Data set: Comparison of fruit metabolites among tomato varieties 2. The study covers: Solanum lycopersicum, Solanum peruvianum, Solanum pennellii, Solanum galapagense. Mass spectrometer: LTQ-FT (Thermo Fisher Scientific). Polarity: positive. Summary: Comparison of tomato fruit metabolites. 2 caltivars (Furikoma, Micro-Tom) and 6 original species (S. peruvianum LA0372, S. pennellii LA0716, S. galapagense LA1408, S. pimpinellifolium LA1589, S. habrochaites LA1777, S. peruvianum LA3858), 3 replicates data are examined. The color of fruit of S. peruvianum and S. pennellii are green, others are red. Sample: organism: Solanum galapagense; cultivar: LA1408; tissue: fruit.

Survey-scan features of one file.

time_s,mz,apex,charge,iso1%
653,284.099,6.4e4,-,-
653,551.853,5.2e3,-,-
655,266.232,2.0e4,-,-
657,377.041,5.1e4,-,-
657,359.743,6.3e3,-,-
658,198.185,1.3e4,-,-
658,810.876,9.1e3,-,-
660,204.087,1.5e4,-,-
662,609.290,2.1e4,-,-
662,755.062,6.6e3,-,-
662,239.212,5.8e3,-,-
663,403.096,4.1e4,2,35
663,397.114,4.1e4,2,36
663,381.035,1.5e4,-,-
663,540.603,6.3e3,-,-
665,810.376,1.3e4,1,43
665,711.126,9.7e3,-,-
665,819.414,6.5e3,-,-
665,377.046,6.1e3,-,-
666,613.169,8.5e3,-,-
666,378.042,7.7e3,-,-
668,308.081,6.8e4,-,-
668,403.096,4.5e4,2,32
668,613.149,2.7e4,-,-
668,307.582,2.0e4,-,-
668,308.085,1.6e4,-,-
668,223.108,8.4e3,-,-
668,235.185,3.4e3,-,-
668,609.309,3.3e3,-,-
670,308.081,6.6e4,-,-
670,307.088,1.1e4,-,-
671,284.099,6.5e4,-,-
671,236.184,2.8e4,-,-
671,394.607,1.5e4,-,-
671,308.583,1.1e4,-,-
671,234.061,1.1e4,-,-
671,378.045,5.3e3,-,-
673,818.411,1.7e4,-,-
673,541.281,1.1e4,-,-
674,284.099,7.9e4,-,-
674,810.933,9.1e3,-,-
674,176.055,6.9e3,-,-
674,245.077,5.5e3,-,-
676,309.997,1.0e4,-,-
676,182.081,1.0e4,-,-
676,812.417,8.3e3,-,-
676,284.095,7.0e3,-,-
678,551.351,1.0e4,-,-
679,540.946,2.1e4,-,-
681,470.356,6.0e3,-,-
682,204.087,1.4e4,-,-
684,173.128,1.9e4,-,-
684,266.233,1.9e4,-,-
684,376.041,1.7e4,-,-
686,249.206,3.3e4,-,-
686,294.264,2.3e4,-,-
686,1118.720,1.4e4,-,-
686,285.102,1.0e4,-,-
686,168.066,6.5e3,-,-
687,364.065,7.8e4,-,-
689,239.211,7.1e3,-,-
691,198.185,1.4e4,-,-
693,294.264,2.4e4,-,-
693,266.232,1.9e4,-,-
693,819.413,6.7e3,-,-
694,379.038,4.4e4,-,-
694,1101.661,7.9e3,-,-
696,188.055,4.0e4,-,-
696,207.159,1.2e4,-,-
698,380.032,9.1e4,-,-
698,245.076,2.4e4,-,-
698,195.088,1.7e4,-,-
698,541.280,1.2e4,-,-
698,309.998,9.0e3,-,-
698,427.144,8.7e3,-,-
699,438.117,1.2e4,-,-
699,252.217,1.1e4,-,-
699,796.327,6.7e3,-,-
699,287.222,5.9e3,-,-
699,380.036,5.9e3,-,-
701,249.206,3.3e4,-,-
702,489.146,8.6e4,-,-
702,432.125,7.6e4,-,-
702,188.055,5.5e4,-,-
702,380.027,1.0e4,-,-
704,286.100,1.5e4,-,-
704,176.055,1.3e4,-,-
704,207.159,1.2e4,-,-
704,142.097,8.8e3,-,-
706,407.129,6.9e4,-,-
706,376.041,1.8e4,-,-
708,1119.722,9.0e3,-,-
709,163.060,7.2e3,-,-
711,380.300,2.6e4,-,-
711,132.102,1.7e4,-,-
711,204.086,7.1e3,-,-
713,132.102,2.0e4,-,-
715,376.045,4.6e3,-,-
716,469.353,1.9e4,-,-
716,818.911,1.5e4,-,-
716,198.185,1.1e4,-,-
716,308.000,9.1e3,-,-
716,378.042,6.5e3,-,-
718,476.215,1.3e4,-,-
718,612.207,8.7e3,-,-
720,376.028,6.8e3,-,-
721,223.108,6.4e4,-,-
721,319.150,5.4e4,-,-
721,268.103,2.4e4,-,-
721,610.210,1.3e4,-,-
723,318.118,3.0e4,-,-
723,241.154,1.0e4,-,-
723,226.011,8.6e3,-,-
724,375.103,3.3e4,-,-
724,205.082,2.4e4,-,-
724,796.327,1.6e4,-,-
724,903.937,1.6e4,2,102
727,455.151,8.0e4,-,-
727,610.273,2.3e4,-,-
727,195.088,1.4e4,-,-
729,269.101,2.9e4,-,-
729,609.298,1.0e4,-,-
729,810.444,5.2e3,-,-
731,132.102,2.0e4,-,-
731,143.118,1.2e4,-,-
731,1101.660,9.3e3,-,-
732,811.305,5.7e3,-,-
734,380.300,4.1e4,-,-
734,179.118,3.4e4,-,-
734,132.102,3.2e4,-,-
734,338.253,2.4e4,-,-
734,810.877,1.1e4,-,-
734,378.025,6.6e3,-,-
739,253.128,6.3e4,-,-
739,384.222,5.2e4,-,-
739,142.097,1.2e4,-,-
742,439.140,1.6e4,-,-
744,249.206,3.0e4,-,-
744,294.264,2.3e4,-,-
745,722.236,5.8e4,-,-
745,269.088,2.9e4,-,-
747,567.182,7.8e4,-,-
747,185.165,7.4e4,-,-
747,285.096,6.1e4,-,-
749,284.090,1.1e4,-,-
750,185.666,3.9e4,-,-
750,284.092,2.9e4,-,-
750,818.913,1.7e4,-,-
752,379.038,4.3e4,-,-
752,294.264,2.0e4,-,-
753,253.128,7.5e4,-,-
753,236.184,3.1e4,-,-
753,266.232,2.1e4,-,-
753,204.087,1.1e4,-,-
755,612.207,9.5e3,-,-
756,186.173,6.3e4,-,-
756,286.092,2.0e4,-,-
758,195.088,1.5e4,-,-
758,198.185,1.4e4,-,-
758,383.145,1.0e4,-,-
758,819.413,6.9e3,-,-
760,249.206,3.1e4,-,-
760,469.353,2.0e4,-,-
761,1103.700,1.1e4,-,-
763,380.033,8.2e4,-,-
763,494.169,3.5e4,-,-
763,294.264,2.5e4,-,-
763,325.113,2.0e4,-,-
763,309.998,1.1e4,-,-
763,277.088,1.1e4,-,-
763,1139.650,9.8e3,-,-
763,287.222,6.8e3,-,-
765,380.042,5.5e3,-,-
768,185.165,9.6e4,-,-
768,221.092,1.8e4,-,-
768,541.281,1.1e4,-,-
768,377.051,3.9e3,-,-
770,380.032,9.2e4,-,-
770,186.172,2.8e4,-,-
770,142.097,2.1e4,-,-
770,195.088,1.6e4,-,-
772,236.184,3.2e4,-,-
772,249.206,3.0e4,-,-
773,538.127,6.8e4,-,-
773,379.038,4.9e4,-,-
773,294.264,2.2e4,-,-
773,497.176,1.9e4,-,-
773,391.284,1.1e4,-,-
775,294.118,8.9e4,-,-
775,609.270,6.2e4,-,-
775,315.047,2.7e4,-,-
775,636.206,1.7e4,-,-
775,618.196,1.2e4,-,-
775,299.074,1.1e4,-,-
776,285.083,5.9e4,-,-
776,322.150,3.2e4,-,-
776,885.365,3.0e4,1,60
776,376.042,2.2e4,-,-
776,575.158,1.9e4,-,-
776,591.133,1.4e4,-,-
776,239.212,7.0e3,-,-
778,609.298,1.1e4,-,-
778,1123.677,1.0e4,-,-
780,195.088,1.5e4,-,-
781,298.150,2.6e4,-,-
781,610.273,2.5e4,-,-
781,207.159,1.0e4,-,-
783,286.092,4.2e4,-,-
785,267.144,2.5e4,-,-
785,142.097,2.4e4,-,-
785,143.118,1.1e4,-,-
785,250.209,5.7e3,-,-
786,266.233,2.1e4,-,-
786,541.280,1.2e4,-,-
786,163.060,6.9e3,-,-
786,380.042,4.3e3,-,-
788,342.141,7.2e4,-,-
788,540.946,2.8e4,-,-
788,294.264,2.4e4,-,-
788,368.155,1.2e4,-,-
788,207.159,1.1e4,-,-
788,204.087,8.3e3,-,-
791,379.038,4.6e4,-,-
791,249.206,3.4e4,-,-
791,352.160,1.3e4,-,-
791,184.060,8.8e3,-,-
793,648.206,6.4e4,1,30
793,271.075,3.3e4,-,-
793,198.185,1.3e4,-,-
793,368.137,9.0e3,-,-
793,236.114,6.2e3,-,-
795,177.102,4.5e4,-,-
795,218.129,3.1e4,-,-
795,350.090,2.7e4,-,-
795,648.194,1.0e4,-,-
797,298.114,2.5e4,-,-
797,187.180,2.4e4,-,-
797,812.274,2.1e4,-,-
797,252.217,1.2e4,-,-
798,666.204,1.3e4,-,-
798,295.267,5.8e3,-,-
798,811.437,4.1e3,-,-
800,177.102,6.9e4,-,-
800,218.129,5.5e4,-,-
800,350.090,3.7e4,-,-
800,373.353,2.2e4,-,-
800,187.682,2.2e4,-,-
800,1140.654,1.0e4,-,-
800,593.227,7.1e3,-,-
803,609.270,5.8e4,-,-
803,434.169,5.4e4,-,-
803,593.237,4.2e4,1,27
803,501.208,2.7e4,-,-
803,286.092,2.1e4,-,-
803,376.043,1.9e4,-,-
804,224.186,8.2e3,-,-
804,810.934,8.1e3,-,-
806,379.160,4.7e4,-,-
806,177.102,4.0e4,-,-
806,267.144,3.8e4,-,-
806,361.149,3.2e4,-,-
806,434.147,1.4e4,-,-
806,239.212,1.2e4,-,-
806,541.281,1.1e4,-,-
806,1119.724,9.9e3,-,-
806,376.106,7.1e3,-,-
806,380.036,6.8e3,-,-
808,540.946,2.8e4,-,-
808,810.375,1.1e4,-,-
808,1123.675,8.7e3,-,-
808,812.418,8.1e3,-,-
809,298.114,1.7e4,-,-
809,555.254,1.7e4,-,-
813,209.128,3.5e4,-,-
813,443.238,2.9e4,-,-
813,378.025,5.1e3,-,-
814,383.144,3.1e4,-,-
816,374.108,2.6e4,-,-
816,382.029,1.1e4,-,-
817,631.197,8.5e4,1,30
817,298.114,4.5e4,-,-
817,1102.666,8.3e3,-,-
817,235.175,5.2e3,-,-
819,142.097,2.4e4,-,-
819,324.207,1.0e4,-,-
821,208.100,3.1e4,-,-
821,294.264,2.5e4,-,-
821,336.311,2.2e4,-,-
821,236.114,5.1e3,-,-
823,650.222,7.6e4,1,21
823,325.149,3.4e4,-,-
825,380.148,8.5e4,1,13
825,469.353,2.3e4,-,-
825,355.102,2.2e4,-,-
825,664.170,2.2e4,-,-
826,380.032,9.8e4,-,-
826,142.097,2.9e4,-,-
826,370.153,2.6e4,-,-
826,252.217,1.1e4,-,-
826,810.876,1.1e4,-,-
826,1101.659,8.1e3,-,-
828,236.184,3.2e4,-,-
828,680.232,1.6e4,-,-
828,190.107,8.4e3,-,-
828,810.446,5.7e3,-,-
828,379.043,4.2e3,-,-
830,240.134,4.8e4,-,-
830,266.232,2.6e4,-,-
830,166.086,1.9e4,-,-
830,195.088,1.4e4,-,-
831,1118.721,1.5e4,-,-
831,1139.650,1.1e4,-,-
831,541.280,1.1e4,-,-
831,540.602,6.6e3,-,-
833,198.185,1.5e4,-,-
833,251.139,1.1e4,-,-
834,286.071,6.4e3,-,-
836,540.612,3.6e4,-,-
836,376.042,2.2e4,-,-
836,819.416,6.2e3,-,-
837,609.270,6.8e4,-,-
837,272.095,4.0e4,-,-
837,248.186,3.6e4,-,-
837,810.432,1.2e4,-,-
837,308.000,1.1e4,-,-
839,625.803,5.5e4,2,64
839,207.113,3.0e4,-,-
839,325.113,1.3e4,-,-
839,143.118,1.0e4,-,-
839,470.357,7.2e3,-,-
840,1140.653,8.9e3,-,-
842,346.149,1.9e4,-,-
842,818.411,1.7e4,-,-
844,207.112,5.2e4,-,-
844,166.086,3.8e4,-,-
844,811.917,2.9e4,-,-
844,255.090,2.1e4,-,-
844,810.376,1.0e4,-,-
845,292.212,3.3e4,-,-
845,690.323,2.5e4,-,-
845,294.264,2.2e4,-,-
847,379.038,4.8e4,-,-
847,425.155,1.3e4,-,-
852,207.109,4.7e4,1,21
852,381.035,2.1e4,-,-
854,414.284,6.3e4,-,-
854,466.170,4.9e4,-,-
854,372.237,2.4e4,-,-
854,612.206,1.4e4,-,-
854,377.045,1.1e4,-,-
855,207.110,7.4e4,1,13
855,518.222,3.8e4,-,-
855,601.175,2.5e4,-,-
855,610.209,1.4e4,-,-
857,614.242,3.4e4,-,-
859,302.105,3.8e4,-,-
859,308.000,7.7e3,-,-
862,286.074,9.5e4,-,-
862,266.663,6.0e4,-,-
863,302.105,9.7e4,-,-
863,464.188,3.2e4,-,-
863,266.232,2.1e4,-,-
865,312.130,7.7e4,-,-
865,462.160,3.9e4,-,-
865,357.213,2.2e4,-,-
865,376.028,1.0e4,-,-
867,272.095,6.2e4,-,-
867,292.212,3.0e4,-,-
867,195.088,1.6e4,-,-
868,1123.673,1.1e4,-,-
869,810.398,3.0e4,-,-
869,173.165,1.8e4,-,-
869,1139.649,1.5e4,-,-
869,567.294,1.3e4,-,-
872,142.097,3.3e4,-,-
872,544.261,1.7e4,-,-
872,239.212,8.0e3,-,-
872,462.155,7.3e3,-,-
874,294.264,2.4e4,-,-
874,380.027,1.4e4,-,-
875,380.032,9.9e4,-,-
875,609.270,6.1e4,1,41
875,332.116,3.3e4,-,-
877,379.038,5.3e4,-,-
877,540.612,4.1e4,3,71
878,266.232,2.6e4,-,-
878,529.181,1.8e4,-,-
878,224.186,8.7e3,-,-
880,302.105,3.4e4,-,-
880,378.038,2.5e4,-,-
880,204.087,6.5e3,-,-
883,165.167,4.4e4,-,-
883,249.206,3.2e4,-,-
885,251.139,6.7e4,-,-
885,380.036,8.4e3,-,-
885,1140.651,7.7e3,-,-
886,556.216,5.3e4,-,-
886,185.681,4.9e4,-,-
886,182.117,2.5e4,-,-
886,198.185,1.7e4,-,-
